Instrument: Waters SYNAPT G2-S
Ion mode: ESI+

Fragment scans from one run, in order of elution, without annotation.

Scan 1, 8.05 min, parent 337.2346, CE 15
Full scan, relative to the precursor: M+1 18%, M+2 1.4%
DOMINANT (over 60%): 337.2355
MINOR (5 to 25%): 109.0650 113.0945 140.0130 216.8520 235.1146 238.0602 240.1352 265.1949 296.3306 301.8154 321.1871
TRACE (up to 5%): 184.8927 196.0851 227.8798 239.1153 278.1073 320.2007

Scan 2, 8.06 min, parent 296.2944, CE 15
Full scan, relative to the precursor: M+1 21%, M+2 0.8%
DOMINANT (over 60%): 176.0958 231.0315
MAJOR (25 to 60%): 109.1021 115.0569 140.0304 149.0813 153.0857 185.1194 187.8777 194.1219 198.8717 212.1171 214.1173 215.8937
MINOR (5 to 25%): 184.8891

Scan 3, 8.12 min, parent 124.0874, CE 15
DOMINANT (over 60%): 119.6749
MAJOR (25 to 60%): 110.6531 112.5888 113.6009

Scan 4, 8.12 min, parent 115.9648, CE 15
DOMINANT (over 60%): 115.9240

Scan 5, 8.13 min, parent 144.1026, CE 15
DOMINANT (over 60%): 144.1020
MAJOR (25 to 60%): 115.0540

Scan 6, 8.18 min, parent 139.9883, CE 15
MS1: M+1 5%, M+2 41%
DOMINANT (over 60%): 100.1978 119.8056

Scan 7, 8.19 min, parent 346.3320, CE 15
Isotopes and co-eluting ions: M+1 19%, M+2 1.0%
DOMINANT (over 60%): 161.1377 164.8739 165.9658 206.8233 207.1653 229.0858 284.1074 290.2405 318.1782
MAJOR (25 to 60%): 175.9046 186.0072 246.0182 261.0801 286.1291 298.3130 340.0811

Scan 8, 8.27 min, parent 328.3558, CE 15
DOMINANT (over 60%): 105.0718 114.8790 119.0873 124.0859 179.9523 186.9068 197.0033 212.2390 240.2702 246.9428 250.0660 286.1805
MAJOR (25 to 60%): 103.0563 119.0820 186.8631 222.8555 226.2180 227.8852 240.2643 281.0083 288.1243 289.1764 314.1792

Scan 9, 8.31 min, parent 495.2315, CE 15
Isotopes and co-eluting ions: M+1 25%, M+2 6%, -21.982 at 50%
DOMINANT (over 60%): 127.1382 168.9191 199.0928 284.2855 489.1888
MAJOR (25 to 60%): 173.0199 184.9159 196.8599 221.1341 221.8822 245.2345 262.2607 269.7397 272.3190 293.8857 304.0237 321.9200 330.3046 344.8288 367.2147 371.0456 374.0854 378.2453 395.8024 412.0195 426.7897 447.1106 484.7022

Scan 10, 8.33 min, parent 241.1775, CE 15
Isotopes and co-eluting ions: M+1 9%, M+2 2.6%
DOMINANT (over 60%): 137.9789 213.1288
MAJOR (25 to 60%): 227.1223
MINOR (5 to 25%): 148.0788 203.0032

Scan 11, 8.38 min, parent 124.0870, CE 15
DOMINANT (over 60%): 109.0891

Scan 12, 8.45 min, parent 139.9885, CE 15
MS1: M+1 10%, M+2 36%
DOMINANT (over 60%): 105.0132 109.0677
MAJOR (25 to 60%): 108.1195 116.0621 121.9194 125.8656
